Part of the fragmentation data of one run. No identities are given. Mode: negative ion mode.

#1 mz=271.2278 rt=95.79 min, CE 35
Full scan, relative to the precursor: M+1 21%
88.9296 | 3
109.0042 | 2
129.9673 | 2
137.1405 | 4
159.0847 | 2
189.0215 | 3
205.0484 | 2
209.1501 | 26
211.2465 | 19
225.2153 | 74
226.0945 | 2
227.1810 | 38
235.2115 | 20
237.0987 | 8
241.2075 | 11
243.0106 | 4
253.1429 | 100
255.1960 | 17

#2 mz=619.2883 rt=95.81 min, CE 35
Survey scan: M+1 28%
223.0658 | 5
241.0728 | 29
242.0760 | 3
259.2947 | 11
260.3072 | 3
303.3024 | 100
304.2770 | 23
315.1475 | 42
316.0939 | 4
333.1981 | 3
439.2190 | 50
440.3024 | 11
457.3253 | 3

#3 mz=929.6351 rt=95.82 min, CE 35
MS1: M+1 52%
306.2331 | 5
464.3925 | 100
619.7819 | 12
839.2398 | 27
842.8253 | 29
874.5760 | 4
879.1140 | 20
883.5938 | 65
885.1390 | 5
907.3252 | 34
911.4301 | 57
915.2400 | 8

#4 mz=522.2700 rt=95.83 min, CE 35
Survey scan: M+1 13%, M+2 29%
435.2850 | 2
461.2390 | 5
462.4894 | 10
464.4225 | 100
468.4285 | 4
484.1470 | 2
486.1569 | 7
503.5156 | 2
504.4023 | 4
505.4686 | 2

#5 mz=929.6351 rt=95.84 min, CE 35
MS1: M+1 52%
408.6504 | 22
465.4426 | 100
487.4337 | 44
503.3015 | 17
514.8619 | 10
548.6317 | 27
703.7986 | 24
777.5688 | 24
817.0370 | 12
823.1731 | 10
839.3426 | 15
858.3419 | 16
883.9929 | 19
898.0022 | 14
913.0822 | 52

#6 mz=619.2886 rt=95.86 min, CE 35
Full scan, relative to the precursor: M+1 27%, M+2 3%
223.0999 | 4
241.0656 | 25
242.1065 | 2
260.3020 | 2
303.2943 | 100
304.2532 | 21
315.0859 | 44
316.1036 | 5
333.1977 | 3
439.2719 | 50
440.3440 | 11

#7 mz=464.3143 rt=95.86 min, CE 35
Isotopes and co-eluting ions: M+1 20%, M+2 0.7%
139.9743 | 3
403.3623 | 100
404.4312 | 30
421.3904 | 2

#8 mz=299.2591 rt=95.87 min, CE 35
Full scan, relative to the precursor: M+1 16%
125.0139 | 2
127.0637 | 6
152.9710 | 4
155.1784 | 13
156.0833 | 3
169.1366 | 6
253.2498 | 92
263.2459 | 2
281.2789 | 100
282.3302 | 46
297.3526 | 3

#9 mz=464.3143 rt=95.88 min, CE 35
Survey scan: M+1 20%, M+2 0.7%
139.9565 | 4
403.6572 | 31
404.4025 | 100
405.4249 | 87
422.3781 | 5
423.4232 | 4
448.7521 | 17
449.3709 | 47
450.3347 | 2
451.3921 | 4

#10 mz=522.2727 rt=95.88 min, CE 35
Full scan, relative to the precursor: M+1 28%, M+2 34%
461.3864 | 4
462.6699 | 8
464.3638 | 100
503.5124 | 4
505.5110 | 4

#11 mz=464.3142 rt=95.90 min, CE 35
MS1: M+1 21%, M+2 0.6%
139.9520 | 3
403.3741 | 100
404.3468 | 44
421.3141 | 3

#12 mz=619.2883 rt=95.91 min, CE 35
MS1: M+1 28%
223.0374 | 3
240.9892 | 33
242.1089 | 9
242.9872 | 2
303.2499 | 52
304.2913 | 100
305.3351 | 8
315.0681 | 39
316.1240 | 26
317.1999 | 4
319.2195 | 2
321.2862 | 3
439.2946 | 20
440.3711 | 50
441.2642 | 8

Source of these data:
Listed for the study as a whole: food metagenome, blank sample
MS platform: LTQ-FT (Thermo Fisher Scientific)
This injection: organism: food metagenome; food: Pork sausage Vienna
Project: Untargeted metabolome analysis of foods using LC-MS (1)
